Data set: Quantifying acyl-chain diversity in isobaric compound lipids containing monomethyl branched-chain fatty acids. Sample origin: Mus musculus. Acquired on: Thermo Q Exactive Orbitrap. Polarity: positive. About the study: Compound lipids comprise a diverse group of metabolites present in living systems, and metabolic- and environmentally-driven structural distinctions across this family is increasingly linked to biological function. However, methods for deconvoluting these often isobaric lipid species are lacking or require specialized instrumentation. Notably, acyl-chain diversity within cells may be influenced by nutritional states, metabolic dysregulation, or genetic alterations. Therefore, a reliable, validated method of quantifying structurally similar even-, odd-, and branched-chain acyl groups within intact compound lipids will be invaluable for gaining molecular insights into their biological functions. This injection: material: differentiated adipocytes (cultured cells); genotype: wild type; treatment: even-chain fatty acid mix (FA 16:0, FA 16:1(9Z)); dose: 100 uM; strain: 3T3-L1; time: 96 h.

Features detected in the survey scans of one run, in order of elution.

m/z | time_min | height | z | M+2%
788.6162 | 1.68 | 1.4e6 | 1 | -
786.6010 | 1.68 | 1.3e6 | 1 | -
782.5693 | 1.68 | 1.3e6 | 1 | -
703.5756 | 1.68 | 1.0e6 | 1 | -
746.5699 | 1.68 | 7.1e5 | 1 | 21
784.5847 | 1.68 | 6.8e5 | 1 | -
810.6004 | 1.68 | 6.2e5 | 1 | -
780.5539 | 1.68 | 5.4e5 | 1 | -
808.5856 | 1.68 | 4.8e5 | 1 | -
754.5377 | 1.68 | 4.2e5 | 1 | -
756.5546 | 1.68 | 3.7e5 | 1 | -
818.7241 | 1.68 | 3.6e5 | - | -
706.5385 | 1.68 | 3.4e5 | - | -
496.3399 | 1.68 | 3.4e5 | - | -
590.4274 | 1.68 | 3.3e5 | 1 | -
732.5540 | 1.76 | 1.4e6 | 1 | 25
760.5851 | 1.76 | 1.1e6 | 1 | 12
758.5698 | 1.76 | 5.8e5 | 1 | -
730.5387 | 1.76 | 3.3e5 | 1 | -
732.5544 | 1.80 | 2.1e6 | 1 | 25
760.5855 | 1.80 | 1.7e6 | 1 | 12
758.5704 | 1.80 | 8.4e5 | 1 | -
730.5395 | 1.80 | 4.4e5 | 1 | -
788.6169 | 1.80 | 3.6e5 | 1 | -
782.5697 | 1.80 | 3.3e5 | 1 | -
786.6013 | 1.80 | 3.2e5 | 1 | -
732.5540 | 1.84 | 1.6e6 | 1 | 22
758.5699 | 1.84 | 6.4e5 | 1 | -
730.5387 | 1.84 | 3.9e5 | 1 | -
760.5850 | 1.84 | 1.0e6 | 1 | 12
820.7391 | 1.84 | 6.6e5 | 1 | -
822.7542 | 1.84 | 5.8e5 | 1 | -
846.7555 | 1.84 | 4.1e5 | 1 | -
732.5540 | 1.90 | 5.7e5 | 1 | 26
760.5853 | 1.90 | 5.4e5 | 1 | 14
732.5543 | 2.04 | 4.9e5 | 1 | 28
760.5857 | 2.04 | 3.9e5 | 1 | 13
732.5542 | 2.09 | 9.0e5 | 1 | 23
760.5853 | 2.09 | 5.7e5 | 1 | 12
758.5699 | 2.09 | 3.4e5 | 1 | -
848.7706 | 2.13 | 5.5e5 | 1 | -
850.7852 | 2.13 | 4.5e5 | 1 | -
820.7394 | 2.13 | 3.8e5 | 1 | -
822.7544 | 2.13 | 3.5e5 | 1 | -
288.9217 | 2.36 | 4.0e5 | 1 | -
239.1486 | 2.45 | 1.6e6 | 1 | -
388.2536 | 2.45 | 1.5e6 | 1 | 3
327.2008 | 2.45 | 7.9e5 | 1 | -
372.2586 | 2.45 | 6.3e5 | 1 | -
474.3268 | 2.45 | 5.8e5 | 1 | -
300.2012 | 2.45 | 5.7e5 | 1 | -
576.3948 | 2.45 | 5.3e5 | - | -
371.2270 | 2.45 | 3.4e5 | - | -
472.2750 | 2.45 | 3.3e5 | - | -
518.3173 | 2.45 | 3.2e5 | - | -
432.2799 | 2.46 | 1.4e6 | 1 | -
604.3536 | 2.46 | 5.9e5 | - | -
560.3275 | 2.46 | 5.4e5 | 1 | -
328.2323 | 2.46 | 5.1e5 | 1 | -
504.3009 | 2.46 | 4.4e5 | 1 | -
416.2849 | 2.46 | 4.3e5 | 1 | -
608.3853 | 2.46 | 4.0e5 | 1 | -
516.3012 | 2.46 | 4.0e5 | 1 | -
518.3529 | 2.46 | 3.9e5 | - | -
620.4209 | 2.46 | 3.7e5 | - | -
460.3110 | 2.46 | 3.3e5 | 1 | -
283.1747 | 2.48 | 1.5e6 | 1 | -
344.2274 | 2.48 | 1.3e6 | 1 | -
476.3061 | 2.48 | 1.1e6 | - | -
430.3006 | 2.48 | 7.8e5 | 1 | -
520.3324 | 2.48 | 7.7e5 | 1 | -
532.3686 | 2.48 | 6.1e5 | - | -
311.2059 | 2.48 | 5.8e5 | 1 | -
692.4064 | 2.48 | 4.2e5 | 1 | -
488.3423 | 2.49 | 7.6e5 | 1 | -
648.3799 | 2.49 | 5.1e5 | - | -
347.2299 | 2.49 | 4.2e5 | 1 | -
261.1305 | 2.49 | 3.5e5 | - | -
606.3691 | 2.51 | 4.0e5 | 2 | -
241.2032 | 2.52 | 3.7e6 | 2 | -
481.3995 | 2.52 | 1.3e6 | 1 | 5
564.3587 | 2.52 | 5.6e5 | 1 | -
386.2742 | 2.54 | 7.2e5 | - | -
267.1798 | 2.54 | 6.0e5 | - | -
342.2481 | 2.54 | 4.3e5 | 1 | -
342.2634 | 2.54 | 3.4e5 | - | -
334.2734 | 2.55 | 4.5e5 | 1 | -
562.3434 | 2.55 | 4.0e5 | 2 | -
353.1448 | 2.57 | 4.7e5 | - | -
592.3534 | 2.57 | 3.6e5 | 1 | -
320.2943 | 2.58 | 2.1e6 | 1 | -
325.2270 | 2.58 | 7.1e5 | 1 | -
348.3254 | 2.65 | 3.3e6 | 1 | -
444.3160 | 2.65 | 1.0e6 | - | -
744.1808 | 2.67 | 2.6e6 | 3 | -
610.4249 | 2.67 | 2.3e6 | 2 | -
712.4929 | 2.67 | 2.1e6 | 2 | -
559.3909 | 2.67 | 2.0e6 | - | -
683.4720 | 2.67 | 2.0e6 | - | -
603.4177 | 2.67 | 2.0e6 | - | -
458.3312 | 2.67 | 2.0e6 | - | -
560.3993 | 2.67 | 1.9e6 | - | -
706.4931 | 2.67 | 1.6e6 | - | -
502.3573 | 2.67 | 1.6e6 | - | -
654.4507 | 2.67 | 1.6e6 | - | -
624.6837 | 2.67 | 1.5e6 | - | -
604.4256 | 2.67 | 1.5e6 | - | -
661.7919 | 2.67 | 1.5e6 | - | -
661.9611 | 2.67 | 1.4e6 | 2 | -
642.1141 | 2.67 | 1.4e6 | 3 | -
578.4026 | 2.67 | 1.4e6 | 3 | -
400.2895 | 2.67 | 1.4e6 | - | -
785.5409 | 2.67 | 1.3e6 | 2 | -
609.9244 | 2.67 | 1.3e6 | - | -
588.9142 | 2.67 | 1.2e6 | - | -
635.6901 | 2.67 | 1.2e6 | - | -
546.3836 | 2.67 | 1.2e6 | - | -
598.9181 | 2.67 | 1.2e6 | - | -
593.0789 | 2.67 | 1.2e6 | 3 | -
339.2368 | 2.67 | 1.2e6 | - | -
671.9658 | 2.67 | 1.2e6 | - | -
735.0082 | 2.67 | 1.2e6 | - | -
648.4519 | 2.67 | 1.2e6 | - | -
642.9458 | 2.67 | 1.1e6 | - | -
808.0551 | 2.67 | 1.1e6 | 2 | -
632.9404 | 2.67 | 1.1e6 | - | -
577.4025 | 2.67 | 1.0e6 | - | -
650.2006 | 2.67 | 1.0e6 | - | -
602.9184 | 2.67 | 1.0e6 | - | -
865.9284 | 2.67 | 1.0e6 | - | -
508.3574 | 2.67 | 1.0e6 | - | -
859.0892 | 2.67 | 9.7e5 | - | -
727.5062 | 2.67 | 9.6e5 | - | -
653.9541 | 2.67 | 9.0e5 | - | -
608.0881 | 2.67 | 8.5e5 | - | -
685.1454 | 2.68 | 3.9e6 | 3 | -
665.7990 | 2.68 | 3.6e6 | 3 | -
699.8215 | 2.68 | 3.6e6 | 3 | -
651.1231 | 2.68 | 3.5e6 | 3 | -
719.1681 | 2.68 | 3.4e6 | 3 | -
729.5049 | 2.68 | 3.4e6 | - | -
680.4752 | 2.68 | 3.3e6 | 3 | -
695.4824 | 2.68 | 3.1e6 | - | -
733.8428 | 2.68 | 3.1e6 | 3 | -
714.4977 | 2.68 | 3.1e6 | 3 | -
617.1012 | 2.68 | 3.0e6 | 3 | -
631.7773 | 2.68 | 2.9e6 | 3 | -
865.5951 | 2.68 | 2.8e6 | 1 | -
639.4458 | 2.68 | 2.8e6 | 2 | -
668.4670 | 2.68 | 2.7e6 | 2 | -
767.8655 | 2.68 | 2.6e6 | 3 | -
787.2113 | 2.68 | 2.6e6 | 3 | -
777.8715 | 2.68 | 2.6e6 | 3 | -
763.1945 | 2.68 | 2.5e6 | 3 | -
894.6215 | 2.68 | 2.5e6 | 2 | -
741.5140 | 2.68 | 2.4e6 | 2 | -
612.4312 | 2.68 | 2.2e6 | 3 | -
566.3988 | 2.68 | 2.1e6 | - | -
782.5420 | 2.68 | 2.1e6 | 3 | -
597.7503 | 2.68 | 2.0e6 | 3 | -
801.8867 | 2.68 | 2.0e6 | 3 | -
627.4386 | 2.68 | 1.9e6 | 2 | -
797.2178 | 2.68 | 1.9e6 | 3 | -
568.3993 | 2.68 | 1.9e6 | 3 | -
729.8377 | 2.68 | 1.9e6 | 3 | -
811.8938 | 2.68 | 1.8e6 | 3 | -
831.2396 | 2.68 | 1.8e6 | 3 | -
695.8148 | 2.68 | 1.8e6 | - | -
945.6546 | 2.68 | 1.7e6 | 2 | -
967.6679 | 2.68 | 1.7e6 | 2 | -
580.6567 | 2.68 | 1.7e6 | - | -
583.0747 | 2.68 | 1.7e6 | 3 | -
850.9190 | 2.68 | 1.7e6 | 3 | -
613.4278 | 2.68 | 1.7e6 | - | -
591.4137 | 2.68 | 1.7e6 | - | -
916.6366 | 2.68 | 1.6e6 | 2 | -
617.1809 | 2.68 | 1.6e6 | - | -
821.8998 | 2.68 | 1.6e6 | 3 | -
816.5638 | 2.68 | 1.6e6 | 3 | -
835.9095 | 2.68 | 1.6e6 | 3 | -
646.9549 | 2.68 | 1.6e6 | - | -
628.1869 | 2.68 | 1.6e6 | - | -
515.3647 | 2.68 | 1.6e6 | - | -
690.9818 | 2.68 | 1.6e6 | - | -
814.5616 | 2.68 | 1.5e6 | 2 | -
938.6464 | 2.68 | 1.5e6 | 2 | -
764.0286 | 2.68 | 1.5e6 | 2 | -
569.3997 | 2.68 | 1.5e6 | - | -
591.6634 | 2.68 | 1.4e6 | - | -
609.6770 | 2.68 | 1.4e6 | - | -
516.3729 | 2.68 | 1.4e6 | - | -
866.0982 | 2.68 | 1.4e6 | 2 | -
821.2344 | 2.68 | 1.4e6 | - | -
606.4236 | 2.68 | 1.4e6 | - | -
602.6703 | 2.68 | 1.4e6 | - | -
537.3782 | 2.68 | 1.4e6 | - | -
653.7040 | 2.68 | 1.4e6 | - | -
642.6969 | 2.68 | 1.3e6 | - | -
635.4414 | 2.68 | 1.3e6 | - | -
631.9379 | 2.68 | 1.3e6 | - | -
617.9348 | 2.68 | 1.3e6 | 2 | -
631.6907 | 2.68 | 1.3e6 | - | -
595.1672 | 2.68 | 1.3e6 | 2 | -
855.5905 | 2.68 | 1.3e6 | 3 | -
887.6161 | 2.68 | 1.3e6 | 2 | -
860.5916 | 2.68 | 1.3e6 | 3 | -
870.5967 | 2.68 | 1.3e6 | - | -
616.9306 | 2.68 | 1.2e6 | - | -
657.4562 | 2.68 | 1.2e6 | - | -
837.0766 | 2.68 | 1.2e6 | - | -
638.9436 | 2.68 | 1.2e6 | - | -
580.9042 | 2.68 | 1.1e6 | 2 | -
1069.7339 | 2.68 | 1.1e6 | - | -
1040.7182 | 2.68 | 1.1e6 | 2 | -
563.7277 | 2.68 | 1.1e6 | - | -
990.1820 | 2.68 | 1.1e6 | - | -
587.9107 | 2.68 | 1.1e6 | - | -
679.2201 | 2.68 | 1.1e6 | - | -
910.1297 | 2.68 | 1.1e6 | 2 | -
961.1590 | 2.68 | 1.1e6 | - | -
566.1463 | 2.68 | 1.1e6 | - | -
932.1406 | 2.68 | 1.1e6 | - | -
696.1483 | 2.68 | 1.0e6 | - | -
875.2662 | 2.68 | 1.0e6 | 3 | -
657.2073 | 2.68 | 9.8e5 | - | -
880.2709 | 2.68 | 9.7e5 | 3 | -
983.1739 | 2.68 | 9.7e5 | - | -
554.8899 | 2.68 | 8.8e5 | - | -
670.4678 | 2.70 | 4.0e6 | 3 | -
602.4258 | 2.70 | 3.9e6 | 3 | -
636.4443 | 2.70 | 3.7e6 | 3 | -
621.7695 | 2.70 | 2.9e6 | 3 | -
738.5128 | 2.70 | 2.9e6 | 3 | -
753.1897 | 2.70 | 2.9e6 | 3 | -
697.4880 | 2.70 | 2.4e6 | 2 | -
757.8599 | 2.70 | 2.4e6 | 3 | -
923.6370 | 2.70 | 2.3e6 | 2 | -
595.4194 | 2.70 | 2.3e6 | 2 | -
770.5350 | 2.70 | 2.2e6 | 2 | -
806.8925 | 2.70 | 2.0e6 | 3 | -
872.6068 | 2.70 | 2.0e6 | 2 | -
843.5834 | 2.70 | 1.9e6 | 2 | -
553.7242 | 2.70 | 1.7e6 | 3 | -
840.9146 | 2.70 | 1.6e6 | 3 | -
720.0028 | 2.70 | 1.6e6 | - | -
793.0497 | 2.70 | 1.5e6 | 2 | -
584.4083 | 2.70 | 1.3e6 | - | -
598.6708 | 2.70 | 1.3e6 | - | -
565.8952 | 2.70 | 1.2e6 | - | -
1011.6967 | 2.70 | 1.2e6 | 2 | -
620.6842 | 2.70 | 1.2e6 | - | -
573.1541 | 2.70 | 1.2e6 | - | -
414.3050 | 2.70 | 1.2e6 | - | -
558.6434 | 2.70 | 1.2e6 | - | -
534.3768 | 2.70 | 1.0e6 | - | -
572.9038 | 2.70 | 1.0e6 | - | -
605.9236 | 2.70 | 1.0e6 | - | -
668.2141 | 2.70 | 9.3e5 | - | -
547.3869 | 2.70 | 8.7e5 | - | -
649.4547 | 2.70 | 8.2e5 | 2 | -
689.8144 | 2.71 | 4.0e6 | 3 | -
655.7918 | 2.71 | 3.9e6 | 3 | -
723.8370 | 2.71 | 3.5e6 | 3 | -
850.5891 | 2.71 | 3.2e6 | 2 | -
772.5352 | 2.71 | 3.0e6 | 3 | -
607.0939 | 2.71 | 3.0e6 | 3 | -
573.0712 | 2.71 | 2.6e6 | 3 | -
587.7467 | 2.71 | 2.5e6 | 3 | -
413.2652 | 2.71 | 2.5e6 | 1 | -
799.5562 | 2.71 | 2.5e6 | 2 | -
901.6246 | 2.71 | 2.3e6 | 2 | -
743.1843 | 2.71 | 2.3e6 | 3 | -
952.6576 | 2.71 | 2.1e6 | 2 | -
624.4399 | 2.71 | 2.1e6 | 2 | -
822.0706 | 2.71 | 1.9e6 | - | -
791.8822 | 2.71 | 1.7e6 | 3 | -
777.2074 | 2.71 | 1.7e6 | - | -
825.9051 | 2.71 | 1.6e6 | 3 | -
996.6897 | 2.71 | 1.5e6 | 2 | -
974.6734 | 2.71 | 1.5e6 | 2 | -
524.3734 | 2.71 | 1.3e6 | - | -
539.0488 | 2.71 | 1.3e6 | 3 | -
1025.7059 | 2.71 | 1.3e6 | 2 | -
811.2298 | 2.71 | 1.2e6 | 3 | -
587.6646 | 2.71 | 1.1e6 | - | -
845.5870 | 2.71 | 1.1e6 | 3 | -
1054.7273 | 2.71 | 1.1e6 | 2 | -
472.3469 | 2.71 | 1.1e6 | - | -
574.4152 | 2.71 | 1.1e6 | - | -
1018.7023 | 2.71 | 1.1e6 | 2 | -
1077.2415 | 2.71 | 1.1e6 | - | -
1047.7229 | 2.71 | 1.0e6 | 2 | -
612.9305 | 2.71 | 1.0e6 | - | -
830.5767 | 2.71 | 1.0e6 | 3 | -
601.9241 | 2.71 | 9.4e5 | - | -
522.3733 | 2.71 | 9.2e5 | - | -
573.9090 | 2.71 | 8.9e5 | - | -
562.3951 | 2.71 | 8.5e5 | - | -
626.4412 | 2.73 | 3.8e6 | 3 | -
728.5091 | 2.73 | 3.6e6 | 3 | -
592.4184 | 2.73 | 3.3e6 | 3 | -
879.6105 | 2.73 | 3.3e6 | 2 | -
713.8335 | 2.73 | 3.2e6 | 3 | -
762.8659 | 2.73 | 2.9e6 | - | -
828.5769 | 2.73 | 2.9e6 | 2 | -
726.5088 | 2.73 | 2.6e6 | 2 | -
930.6452 | 2.73 | 2.5e6 | 2 | -
558.3976 | 2.73 | 2.4e6 | 3 | -
747.8562 | 2.73 | 2.3e6 | 3 | -
981.6793 | 2.73 | 1.9e6 | 2 | -
749.0239 | 2.73 | 1.8e6 | - | -
1010.6995 | 2.73 | 1.6e6 | 2 | -
675.9764 | 2.73 | 1.6e6 | 2 | -
551.3941 | 2.73 | 1.5e6 | - | -
1003.6931 | 2.73 | 1.5e6 | 2 | -
1032.7136 | 2.73 | 1.4e6 | 2 | -
796.5547 | 2.73 | 1.4e6 | 3 | -
1062.2362 | 2.73 | 1.3e6 | 2 | -
816.2360 | 2.73 | 1.0e6 | - | -
562.1475 | 2.73 | 9.7e5 | - | -
602.9286 | 2.73 | 9.4e5 | - | -
645.7882 | 2.74 | 3.9e6 | 3 | -
699.1581 | 2.74 | 3.7e6 | 3 | -
665.1355 | 2.74 | 3.6e6 | 3 | -
611.7656 | 2.74 | 3.6e6 | 3 | -
597.0905 | 2.74 | 3.3e6 | 3 | -
857.5980 | 2.74 | 3.3e6 | 2 | -
755.5299 | 2.74 | 3.3e6 | 2 | -
908.6319 | 2.74 | 2.8e6 | 2 | -
577.7430 | 2.74 | 2.7e6 | 3 | -
886.6191 | 2.74 | 2.6e6 | 2 | -
653.4617 | 2.74 | 2.2e6 | 2 | -
563.0677 | 2.74 | 2.2e6 | 3 | -
704.9975 | 2.74 | 2.2e6 | - | -
782.2132 | 2.74 | 2.1e6 | - | -
959.6657 | 2.74 | 2.0e6 | 2 | -
733.1811 | 2.74 | 2.0e6 | - | -
543.7208 | 2.74 | 1.8e6 | 3 | -
767.2031 | 2.74 | 1.7e6 | 3 | -
988.6876 | 2.74 | 1.7e6 | 2 | -
752.5280 | 2.74 | 1.5e6 | - | -
801.2259 | 2.74 | 9.3e5 | 3 | -
1039.7214 | 2.74 | 9.3e5 | 2 | -
835.5843 | 2.75 | 3.6e6 | 2 | -
784.5509 | 2.75 | 3.1e6 | 2 | -
684.4829 | 2.75 | 3.0e6 | 3 | -
682.4829 | 2.75 | 2.8e6 | 2 | -
718.8398 | 2.75 | 2.4e6 | - | -
226.1797 | 2.75 | 2.2e6 | - | -
915.6398 | 2.75 | 2.1e6 | 2 | -
937.6529 | 2.75 | 2.1e6 | 2 | -
529.0454 | 2.75 | 1.5e6 | 3 | -
631.9512 | 2.75 | 1.2e6 | 2 | -
413.2111 | 2.75 | 8.8e5 | - | -
309.2264 | 2.75 | 8.3e5 | - | -
266.1720 | 2.75 | 6.3e5 | - | -
813.5720 | 2.77 | 3.7e6 | 2 | -
650.4601 | 2.77 | 3.7e6 | 3 | -
864.6055 | 2.77 | 2.9e6 | 2 | -
703.8300 | 2.77 | 2.3e6 | 3 | -
567.7397 | 2.77 | 2.1e6 | 3 | -
580.4153 | 2.77 | 1.5e6 | - | -
786.5508 | 2.77 | 9.9e5 | 3 | -
391.2292 | 2.77 | 9.8e5 | - | -
771.8755 | 2.77 | 9.3e5 | 3 | -
244.1902 | 2.77 | 7.2e5 | - | -
1068.7421 | 2.77 | 6.5e5 | - | -
271.1508 | 2.77 | 5.0e5 | - | -
587.4220 | 2.78 | 3.9e6 | - | -
740.5249 | 2.78 | 3.8e6 | 2 | -
711.5039 | 2.78 | 3.4e6 | 2 | -
769.5459 | 2.78 | 3.3e6 | 2 | -
820.5795 | 2.78 | 3.0e6 | 2 | -
582.4150 | 2.78 | 3.0e6 | 3 | -
601.7624 | 2.78 | 3.0e6 | 3 | -
669.8075 | 2.78 | 3.0e6 | 3 | -
842.5925 | 2.78 | 3.0e6 | 2 | -
621.1093 | 2.78 | 2.9e6 | 3 | -
635.7850 | 2.78 | 2.9e6 | 3 | -
893.6265 | 2.78 | 2.5e6 | 2 | -
548.3926 | 2.78 | 2.2e6 | 3 | -
655.1322 | 2.78 | 2.1e6 | 3 | -
329.1924 | 2.78 | 2.1e6 | - | -
660.9719 | 2.78 | 2.0e6 | - | -
689.1549 | 2.78 | 2.0e6 | - | -
738.1871 | 2.78 | 1.9e6 | - | -
609.4360 | 2.78 | 1.8e6 | 2 | -
922.6475 | 2.78 | 1.8e6 | 2 | -
752.8624 | 2.78 | 1.8e6 | - | -
674.8142 | 2.78 | 1.7e6 | - | -
944.6609 | 2.78 | 1.6e6 | 2 | -
723.1774 | 2.78 | 1.6e6 | 3 | -
966.6737 | 2.78 | 1.5e6 | 2 | -
995.6944 | 2.78 | 1.3e6 | 2 | -
973.6816 | 2.78 | 1.3e6 | 2 | -
406.3518 | 2.78 | 1.0e6 | - | -
708.5021 | 2.78 | 1.0e6 | 3 | -
514.3743 | 2.78 | 9.9e5 | 3 | -
587.9252 | 2.78 | 9.6e5 | - | -
1046.7287 | 2.78 | 9.4e5 | 2 | -
